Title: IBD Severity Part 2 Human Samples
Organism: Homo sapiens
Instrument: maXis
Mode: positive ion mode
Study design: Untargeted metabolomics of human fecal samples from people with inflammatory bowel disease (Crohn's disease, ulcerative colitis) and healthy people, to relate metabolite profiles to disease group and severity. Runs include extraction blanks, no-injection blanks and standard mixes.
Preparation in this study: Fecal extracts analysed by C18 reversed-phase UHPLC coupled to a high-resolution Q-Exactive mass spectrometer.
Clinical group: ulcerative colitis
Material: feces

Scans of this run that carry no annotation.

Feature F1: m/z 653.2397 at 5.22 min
m/z: 73.028 intensity: 24 / m/z: 80.056 intensity: 24 / m/z: 87.043 intensity: 20 / m/z: 89.059 intensity: 64 / m/z: 102.067 intensity: 45 / m/z: 124.080 intensity: 41 / m/z: 131.067 intensity: 9 / m/z: 133.085 intensity: 100 / m/z: 134.090 intensity: 10 / m/z: 144.077 intensity: 23 / m/z: 146.092 intensity: 15 / m/z: 155.100 intensity: 12 / m/z: 166.090 intensity: 19 / m/z: 177.112 intensity: 48 / m/z: 178.116 intensity: 9 / m/z: 188.101 intensity: 12 / m/z: 210.115 intensity: 21 / m/z: 221.138 intensity: 15 / m/z: 233.068 intensity: 9 / m/z: 254.146 intensity: 12 / m/z: 481.270 intensity: 10 / m/z: 613.334 intensity: 11

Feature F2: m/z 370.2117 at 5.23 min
m/z: 67.054 intensity: 10 / m/z: 69.070 intensity: 8 / m/z: 81.069 intensity: 10 / m/z: 86.005 intensity: 29 / m/z: 91.054 intensity: 21 / m/z: 97.009 intensity: 12 / m/z: 107.087 intensity: 8 / m/z: 111.024 intensity: 8 / m/z: 119.085 intensity: 15 / m/z: 131.014 intensity: 23 / m/z: 132.011 intensity: 100 / m/z: 143.083 intensity: 10 / m/z: 145.100 intensity: 22 / m/z: 157.100 intensity: 10 / m/z: 171.114 intensity: 8 / m/z: 185.130 intensity: 10 / m/z: 206.189 intensity: 7 / m/z: 239.176 intensity: 7 / m/z: 254.202 intensity: 12 / m/z: 310.181 intensity: 29 / m/z: 324.200 intensity: 24 / m/z: 355.267 intensity: 25

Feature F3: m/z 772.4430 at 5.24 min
m/z: 89.060 intensity: 23 / m/z: 102.066 intensity: 9 / m/z: 124.078 intensity: 18 / m/z: 131.069 intensity: 7 / m/z: 133.084 intensity: 42 / m/z: 144.077 intensity: 8 / m/z: 155.098 intensity: 6 / m/z: 177.112 intensity: 19 / m/z: 180.101 intensity: 65 / m/z: 181.106 intensity: 7 / m/z: 188.102 intensity: 9 / m/z: 232.126 intensity: 7 / m/z: 276.155 intensity: 5 / m/z: 303.168 intensity: 84 / m/z: 304.171 intensity: 32 / m/z: 357.179 intensity: 88 / m/z: 358.184 intensity: 29 / m/z: 482.261 intensity: 100 / m/z: 483.262 intensity: 35 / m/z: 484.268 intensity: 6 / m/z: 647.337 intensity: 30 / m/z: 648.346 intensity: 19

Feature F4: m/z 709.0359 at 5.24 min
m/z: 73.028 intensity: 11 / m/z: 80.054 intensity: 7 / m/z: 87.044 intensity: 10 / m/z: 89.059 intensity: 46 / m/z: 102.066 intensity: 31 / m/z: 117.090 intensity: 11 / m/z: 124.080 intensity: 43 / m/z: 133.085 intensity: 100 / m/z: 144.075 intensity: 17 / m/z: 146.092 intensity: 25 / m/z: 155.101 intensity: 10 / m/z: 161.117 intensity: 6 / m/z: 166.087 intensity: 16 / m/z: 168.105 intensity: 9 / m/z: 177.111 intensity: 42 / m/z: 188.100 intensity: 20 / m/z: 190.118 intensity: 8 / m/z: 199.124 intensity: 11 / m/z: 210.114 intensity: 10 / m/z: 221.136 intensity: 10 / m/z: 254.141 intensity: 7 / m/z: 657.353 intensity: 5

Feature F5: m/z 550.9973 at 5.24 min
m/z: 73.029 intensity: 13 / m/z: 80.054 intensity: 18 / m/z: 89.060 intensity: 76 / m/z: 102.067 intensity: 25 / m/z: 124.080 intensity: 56 / m/z: 131.066 intensity: 13 / m/z: 133.085 intensity: 100 / m/z: 144.077 intensity: 25 / m/z: 146.093 intensity: 10 / m/z: 155.097 intensity: 8 / m/z: 166.088 intensity: 28 / m/z: 175.087 intensity: 13 / m/z: 177.110 intensity: 45 / m/z: 180.103 intensity: 8 / m/z: 188.101 intensity: 24 / m/z: 199.124 intensity: 11 / m/z: 221.135 intensity: 9 / m/z: 232.128 intensity: 12 / m/z: 303.168 intensity: 8 / m/z: 309.159 intensity: 8 / m/z: 375.195 intensity: 10 / m/z: 428.244 intensity: 8

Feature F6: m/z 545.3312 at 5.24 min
m/z: 73.028 intensity: 19 / m/z: 80.054 intensity: 11 / m/z: 89.059 intensity: 68 / m/z: 102.067 intensity: 50 / m/z: 115.070 intensity: 10 / m/z: 124.079 intensity: 47 / m/z: 133.085 intensity: 100 / m/z: 144.074 intensity: 37 / m/z: 146.093 intensity: 30 / m/z: 155.098 intensity: 15 / m/z: 166.090 intensity: 17 / m/z: 168.103 intensity: 20 / m/z: 177.112 intensity: 56 / m/z: 180.100 intensity: 22 / m/z: 188.101 intensity: 14 / m/z: 219.112 intensity: 10 / m/z: 221.135 intensity: 18 / m/z: 232.131 intensity: 14 / m/z: 257.163 intensity: 15 / m/z: 303.167 intensity: 39 / m/z: 415.243 intensity: 10 / m/z: 420.221 intensity: 10

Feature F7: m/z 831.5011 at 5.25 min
m/z: 80.053 intensity: 8 / m/z: 87.043 intensity: 11 / m/z: 89.058 intensity: 37 / m/z: 102.068 intensity: 18 / m/z: 111.072 intensity: 7 / m/z: 115.073 intensity: 7 / m/z: 124.080 intensity: 35 / m/z: 131.068 intensity: 7 / m/z: 133.086 intensity: 100 / m/z: 146.093 intensity: 28 / m/z: 155.097 intensity: 8 / m/z: 166.088 intensity: 18 / m/z: 168.105 intensity: 8 / m/z: 177.110 intensity: 38 / m/z: 188.103 intensity: 12 / m/z: 190.121 intensity: 12 / m/z: 195.097 intensity: 6 / m/z: 210.113 intensity: 18 / m/z: 221.136 intensity: 19 / m/z: 232.132 intensity: 7 / m/z: 283.174 intensity: 10 / m/z: 309.182 intensity: 7

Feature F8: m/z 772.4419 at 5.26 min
m/z: 80.053 intensity: 6 / m/z: 87.044 intensity: 7 / m/z: 89.059 intensity: 22 / m/z: 102.065 intensity: 7 / m/z: 124.078 intensity: 9 / m/z: 133.085 intensity: 30 / m/z: 144.076 intensity: 6 / m/z: 146.094 intensity: 6 / m/z: 159.103 intensity: 4 / m/z: 166.087 intensity: 13 / m/z: 177.112 intensity: 18 / m/z: 180.101 intensity: 57 / m/z: 181.103 intensity: 10 / m/z: 232.125 intensity: 5 / m/z: 303.167 intensity: 100 / m/z: 304.173 intensity: 20 / m/z: 357.178 intensity: 90 / m/z: 358.184 intensity: 27 / m/z: 482.261 intensity: 87 / m/z: 483.262 intensity: 23 / m/z: 647.338 intensity: 23 / m/z: 648.338 intensity: 15

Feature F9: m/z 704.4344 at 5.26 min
m/z: 80.053 intensity: 11 / m/z: 89.060 intensity: 47 / m/z: 102.067 intensity: 20 / m/z: 124.079 intensity: 41 / m/z: 133.085 intensity: 100 / m/z: 144.076 intensity: 10 / m/z: 146.094 intensity: 27 / m/z: 155.096 intensity: 21 / m/z: 166.089 intensity: 37 / m/z: 168.106 intensity: 17 / m/z: 177.111 intensity: 78 / m/z: 188.100 intensity: 22 / m/z: 193.113 intensity: 10 / m/z: 199.122 intensity: 11 / m/z: 210.114 intensity: 16 / m/z: 221.112 intensity: 9 / m/z: 221.138 intensity: 17 / m/z: 232.130 intensity: 32 / m/z: 243.120 intensity: 8 / m/z: 243.152 intensity: 8 / m/z: 254.143 intensity: 13 / m/z: 265.144 intensity: 11

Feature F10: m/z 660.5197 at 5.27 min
m/z: 73.028 intensity: 40 / m/z: 80.054 intensity: 21 / m/z: 87.043 intensity: 44 / m/z: 89.059 intensity: 84 / m/z: 102.067 intensity: 35 / m/z: 117.090 intensity: 10 / m/z: 124.079 intensity: 62 / m/z: 131.069 intensity: 9 / m/z: 133.085 intensity: 100 / m/z: 144.075 intensity: 29 / m/z: 146.092 intensity: 29 / m/z: 166.089 intensity: 30 / m/z: 168.106 intensity: 16 / m/z: 175.094 intensity: 7 / m/z: 177.110 intensity: 51 / m/z: 180.102 intensity: 11 / m/z: 188.103 intensity: 16 / m/z: 210.119 intensity: 12 / m/z: 221.136 intensity: 12 / m/z: 331.162 intensity: 7 / m/z: 375.195 intensity: 7 / m/z: 657.367 intensity: 8

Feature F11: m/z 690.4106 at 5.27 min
m/z: 73.027 intensity: 16 / m/z: 80.053 intensity: 18 / m/z: 87.044 intensity: 17 / m/z: 89.059 intensity: 65 / m/z: 102.067 intensity: 34 / m/z: 117.089 intensity: 10 / m/z: 124.079 intensity: 51 / m/z: 133.085 intensity: 100 / m/z: 144.077 intensity: 27 / m/z: 146.093 intensity: 36 / m/z: 155.098 intensity: 32 / m/z: 166.088 intensity: 33 / m/z: 168.105 intensity: 27 / m/z: 177.111 intensity: 76 / m/z: 188.100 intensity: 19 / m/z: 190.117 intensity: 10 / m/z: 199.123 intensity: 16 / m/z: 210.115 intensity: 17 / m/z: 221.135 intensity: 36 / m/z: 232.130 intensity: 21 / m/z: 254.140 intensity: 15 / m/z: 265.162 intensity: 13

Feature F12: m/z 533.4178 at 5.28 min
m/z: 73.027 intensity: 29 / m/z: 80.054 intensity: 27 / m/z: 87.046 intensity: 22 / m/z: 89.059 intensity: 100 / m/z: 102.067 intensity: 57 / m/z: 124.078 intensity: 29 / m/z: 128.951 intensity: 14 / m/z: 133.088 intensity: 40 / m/z: 136.926 intensity: 15 / m/z: 137.068 intensity: 22 / m/z: 161.066 intensity: 23 / m/z: 166.088 intensity: 14 / m/z: 175.118 intensity: 26 / m/z: 177.113 intensity: 37 / m/z: 196.087 intensity: 18 / m/z: 207.050 intensity: 26 / m/z: 215.183 intensity: 15 / m/z: 233.070 intensity: 17 / m/z: 251.076 intensity: 14 / m/z: 277.101 intensity: 23 / m/z: 303.108 intensity: 17 / m/z: 507.282 intensity: 14

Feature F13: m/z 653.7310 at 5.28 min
m/z: 73.028 intensity: 15 / m/z: 80.055 intensity: 19 / m/z: 87.045 intensity: 22 / m/z: 89.059 intensity: 69 / m/z: 102.067 intensity: 38 / m/z: 124.081 intensity: 69 / m/z: 133.086 intensity: 100 / m/z: 134.091 intensity: 10 / m/z: 144.075 intensity: 18 / m/z: 146.094 intensity: 29 / m/z: 155.100 intensity: 26 / m/z: 166.090 intensity: 38 / m/z: 168.108 intensity: 23 / m/z: 177.113 intensity: 64 / m/z: 178.116 intensity: 13 / m/z: 188.103 intensity: 27 / m/z: 190.118 intensity: 10 / m/z: 210.116 intensity: 21 / m/z: 221.139 intensity: 29 / m/z: 232.130 intensity: 20 / m/z: 254.147 intensity: 10 / m/z: 265.164 intensity: 10

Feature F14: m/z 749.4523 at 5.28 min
m/z: 80.054 intensity: 8 / m/z: 89.060 intensity: 42 / m/z: 117.091 intensity: 13 / m/z: 124.081 intensity: 35 / m/z: 133.086 intensity: 100 / m/z: 134.090 intensity: 9 / m/z: 144.078 intensity: 10 / m/z: 146.092 intensity: 26 / m/z: 166.092 intensity: 13 / m/z: 168.108 intensity: 17 / m/z: 175.096 intensity: 14 / m/z: 177.113 intensity: 49 / m/z: 188.105 intensity: 14 / m/z: 199.126 intensity: 9 / m/z: 210.124 intensity: 8 / m/z: 221.140 intensity: 26 / m/z: 232.129 intensity: 8 / m/z: 243.154 intensity: 9 / m/z: 254.149 intensity: 12 / m/z: 265.160 intensity: 13 / m/z: 276.155 intensity: 11 / m/z: 283.177 intensity: 11

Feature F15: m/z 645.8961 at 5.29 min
m/z: 73.029 intensity: 17 / m/z: 80.056 intensity: 23 / m/z: 87.043 intensity: 13 / m/z: 89.060 intensity: 66 / m/z: 102.067 intensity: 36 / m/z: 115.075 intensity: 9 / m/z: 117.091 intensity: 6 / m/z: 124.081 intensity: 33 / m/z: 133.086 intensity: 100 / m/z: 144.077 intensity: 29 / m/z: 146.093 intensity: 17 / m/z: 166.089 intensity: 23 / m/z: 168.108 intensity: 12 / m/z: 177.113 intensity: 46 / m/z: 180.099 intensity: 7 / m/z: 188.103 intensity: 15 / m/z: 190.122 intensity: 8 / m/z: 210.116 intensity: 7 / m/z: 221.138 intensity: 21 / m/z: 276.155 intensity: 9 / m/z: 277.094 intensity: 9 / m/z: 437.240 intensity: 8

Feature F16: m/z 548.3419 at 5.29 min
m/z: 80.054 intensity: 9 / m/z: 87.044 intensity: 8 / m/z: 89.060 intensity: 41 / m/z: 102.067 intensity: 21 / m/z: 124.078 intensity: 7 / m/z: 133.086 intensity: 38 / m/z: 134.096 intensity: 15 / m/z: 139.052 intensity: 8 / m/z: 166.090 intensity: 14 / m/z: 168.105 intensity: 7 / m/z: 177.110 intensity: 14 / m/z: 180.101 intensity: 100 / m/z: 181.107 intensity: 16 / m/z: 182.107 intensity: 10 / m/z: 188.103 intensity: 10 / m/z: 221.135 intensity: 12 / m/z: 257.164 intensity: 20 / m/z: 297.157 intensity: 17 / m/z: 298.170 intensity: 9 / m/z: 303.174 intensity: 23 / m/z: 312.910 intensity: 7 / m/z: 422.244 intensity: 11

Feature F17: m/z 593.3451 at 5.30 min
m/z: 89.059 intensity: 5 / m/z: 124.076 intensity: 8 / m/z: 133.086 intensity: 4 / m/z: 180.102 intensity: 100 / m/z: 181.105 intensity: 10 / m/z: 303.171 intensity: 55 / m/z: 304.174 intensity: 10 / m/z: 343.165 intensity: 13 / m/z: 344.172 intensity: 11 / m/z: 468.250 intensity: 10

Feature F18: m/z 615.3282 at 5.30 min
m/z: 73.028 intensity: 9 / m/z: 80.054 intensity: 10 / m/z: 89.059 intensity: 28 / m/z: 102.067 intensity: 10 / m/z: 124.081 intensity: 10 / m/z: 133.086 intensity: 21 / m/z: 144.077 intensity: 13 / m/z: 146.058 intensity: 6 / m/z: 146.094 intensity: 7 / m/z: 166.089 intensity: 8 / m/z: 177.113 intensity: 19 / m/z: 180.101 intensity: 9 / m/z: 188.104 intensity: 4 / m/z: 202.084 intensity: 38 / m/z: 203.089 intensity: 6 / m/z: 254.140 intensity: 5 / m/z: 303.170 intensity: 6 / m/z: 313.152 intensity: 100 / m/z: 314.156 intensity: 23 / m/z: 325.153 intensity: 56 / m/z: 326.155 intensity: 8 / m/z: 490.228 intensity: 12

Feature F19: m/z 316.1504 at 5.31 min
m/z: 124.075 intensity: 12 / m/z: 138.092 intensity: 6 / m/z: 162.092 intensity: 3 / m/z: 178.055 intensity: 5 / m/z: 180.101 intensity: 100 / m/z: 181.103 intensity: 5 / m/z: 204.034 intensity: 20 / m/z: 214.075 intensity: 3 / m/z: 222.044 intensity: 18 / m/z: 224.053 intensity: 3 / m/z: 240.054 intensity: 26 / m/z: 258.064 intensity: 5 / m/z: 303.170 intensity: 3

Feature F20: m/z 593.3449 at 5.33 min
m/z: 124.076 intensity: 7 / m/z: 180.102 intensity: 100 / m/z: 181.105 intensity: 11 / m/z: 303.170 intensity: 49 / m/z: 304.174 intensity: 9 / m/z: 343.165 intensity: 10 / m/z: 344.172 intensity: 9 / m/z: 468.249 intensity: 8

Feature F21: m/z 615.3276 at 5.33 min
m/z: 73.029 intensity: 8 / m/z: 87.044 intensity: 5 / m/z: 89.059 intensity: 20 / m/z: 102.067 intensity: 9 / m/z: 124.081 intensity: 7 / m/z: 133.086 intensity: 25 / m/z: 144.076 intensity: 7 / m/z: 146.056 intensity: 5 / m/z: 146.094 intensity: 6 / m/z: 166.090 intensity: 6 / m/z: 177.113 intensity: 7 / m/z: 180.101 intensity: 12 / m/z: 202.083 intensity: 39 / m/z: 303.169 intensity: 7 / m/z: 313.152 intensity: 100 / m/z: 314.153 intensity: 18 / m/z: 315.162 intensity: 7 / m/z: 325.152 intensity: 63 / m/z: 326.155 intensity: 10 / m/z: 347.133 intensity: 6 / m/z: 490.231 intensity: 6 / m/z: 492.270 intensity: 5

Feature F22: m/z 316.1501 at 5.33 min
m/z: 84.080 intensity: 3 / m/z: 120.082 intensity: 5 / m/z: 121.090 intensity: 4 / m/z: 124.075 intensity: 23 / m/z: 162.092 intensity: 3 / m/z: 166.085 intensity: 8 / m/z: 180.103 intensity: 100 / m/z: 181.105 intensity: 15 / m/z: 196.065 intensity: 4 / m/z: 204.031 intensity: 21 / m/z: 206.047 intensity: 11 / m/z: 222.044 intensity: 22 / m/z: 224.062 intensity: 4 / m/z: 240.054 intensity: 32 / m/z: 241.056 intensity: 3 / m/z: 242.069 intensity: 7 / m/z: 258.063 intensity: 9

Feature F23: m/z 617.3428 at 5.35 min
m/z: 89.060 intensity: 7 / m/z: 102.068 intensity: 4 / m/z: 124.080 intensity: 4 / m/z: 133.086 intensity: 11 / m/z: 146.058 intensity: 4 / m/z: 148.072 intensity: 4 / m/z: 177.111 intensity: 5 / m/z: 180.102 intensity: 11 / m/z: 202.083 intensity: 49 / m/z: 203.087 intensity: 9 / m/z: 281.164 intensity: 6 / m/z: 303.170 intensity: 6 / m/z: 313.152 intensity: 100 / m/z: 314.156 intensity: 18 / m/z: 315.168 intensity: 32 / m/z: 325.152 intensity: 47 / m/z: 326.156 intensity: 10 / m/z: 327.168 intensity: 10 / m/z: 490.231 intensity: 4 / m/z: 540.004 intensity: 12 / m/z: 558.009 intensity: 4 / m/z: 615.312 intensity: 9

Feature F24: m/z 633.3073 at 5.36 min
m/z: 80.054 intensity: 31 / m/z: 89.060 intensity: 52 / m/z: 102.067 intensity: 34 / m/z: 124.081 intensity: 53 / m/z: 133.087 intensity: 79 / m/z: 144.077 intensity: 33 / m/z: 166.090 intensity: 38 / m/z: 177.112 intensity: 54 / m/z: 180.103 intensity: 33 / m/z: 329.117 intensity: 56 / m/z: 331.131 intensity: 29 / m/z: 347.128 intensity: 96 / m/z: 349.143 intensity: 41 / m/z: 365.138 intensity: 99 / m/z: 367.154 intensity: 76 / m/z: 377.140 intensity: 25 / m/z: 454.203 intensity: 48 / m/z: 508.214 intensity: 87 / m/z: 509.213 intensity: 38 / m/z: 510.229 intensity: 26 / m/z: 631.278 intensity: 48 / m/z: 633.300 intensity: 100

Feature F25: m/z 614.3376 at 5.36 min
m/z: 89.060 intensity: 22 / m/z: 102.067 intensity: 15 / m/z: 124.081 intensity: 16 / m/z: 133.085 intensity: 35 / m/z: 144.077 intensity: 10 / m/z: 155.100 intensity: 5 / m/z: 166.092 intensity: 14 / m/z: 168.105 intensity: 6 / m/z: 177.112 intensity: 22 / m/z: 180.103 intensity: 23 / m/z: 202.085 intensity: 7 / m/z: 221.137 intensity: 6 / m/z: 303.170 intensity: 31 / m/z: 304.171 intensity: 6 / m/z: 313.152 intensity: 100 / m/z: 314.156 intensity: 16 / m/z: 315.167 intensity: 20 / m/z: 325.154 intensity: 61 / m/z: 326.155 intensity: 14 / m/z: 327.172 intensity: 10 / m/z: 490.233 intensity: 5 / m/z: 492.273 intensity: 6

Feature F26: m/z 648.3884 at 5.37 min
m/z: 80.055 intensity: 18 / m/z: 89.060 intensity: 52 / m/z: 102.068 intensity: 18 / m/z: 117.091 intensity: 12 / m/z: 124.081 intensity: 30 / m/z: 131.069 intensity: 10 / m/z: 133.086 intensity: 100 / m/z: 144.078 intensity: 24 / m/z: 146.094 intensity: 25 / m/z: 155.102 intensity: 12 / m/z: 166.090 intensity: 21 / m/z: 168.105 intensity: 20 / m/z: 177.113 intensity: 71 / m/z: 180.101 intensity: 32 / m/z: 188.100 intensity: 23 / m/z: 199.127 intensity: 19 / m/z: 210.118 intensity: 11 / m/z: 221.137 intensity: 26 / m/z: 232.128 intensity: 17 / m/z: 254.139 intensity: 12 / m/z: 303.173 intensity: 26 / m/z: 309.165 intensity: 16

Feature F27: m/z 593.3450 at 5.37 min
m/z: 124.076 intensity: 7 / m/z: 180.102 intensity: 100 / m/z: 181.105 intensity: 11 / m/z: 303.170 intensity: 49 / m/z: 304.174 intensity: 9 / m/z: 343.165 intensity: 8 / m/z: 344.172 intensity: 7 / m/z: 468.250 intensity: 6

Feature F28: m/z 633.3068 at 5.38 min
m/z: 73.028 intensity: 11 / m/z: 89.059 intensity: 49 / m/z: 102.067 intensity: 14 / m/z: 124.081 intensity: 27 / m/z: 133.086 intensity: 50 / m/z: 146.092 intensity: 19 / m/z: 177.111 intensity: 20 / m/z: 221.134 intensity: 12 / m/z: 329.118 intensity: 47 / m/z: 335.133 intensity: 16 / m/z: 347.129 intensity: 88 / m/z: 348.128 intensity: 15 / m/z: 365.137 intensity: 93 / m/z: 366.143 intensity: 14 / m/z: 377.140 intensity: 11 / m/z: 387.125 intensity: 14 / m/z: 452.185 intensity: 15 / m/z: 454.207 intensity: 16 / m/z: 506.202 intensity: 14 / m/z: 508.209 intensity: 49 / m/z: 509.214 intensity: 16 / m/z: 631.280 intensity: 100

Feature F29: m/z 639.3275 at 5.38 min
m/z: 73.029 intensity: 18 / m/z: 87.045 intensity: 22 / m/z: 89.059 intensity: 74 / m/z: 102.068 intensity: 20 / m/z: 124.079 intensity: 26 / m/z: 133.086 intensity: 74 / m/z: 166.091 intensity: 28 / m/z: 177.113 intensity: 45 / m/z: 180.098 intensity: 14 / m/z: 210.115 intensity: 24 / m/z: 224.065 intensity: 52 / m/z: 313.154 intensity: 19 / m/z: 335.134 intensity: 100 / m/z: 336.138 intensity: 24 / m/z: 347.134 intensity: 32 / m/z: 387.132 intensity: 24 / m/z: 492.205 intensity: 13 / m/z: 512.214 intensity: 26 / m/z: 514.226 intensity: 13 / m/z: 617.295 intensity: 34 / m/z: 618.289 intensity: 16 / m/z: 637.293 intensity: 52

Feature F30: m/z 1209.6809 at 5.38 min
m/z: 615.314 intensity: 100 / m/z: 616.319 intensity: 29 / m/z: 617.325 intensity: 23 / m/z: 618.329 intensity: 8
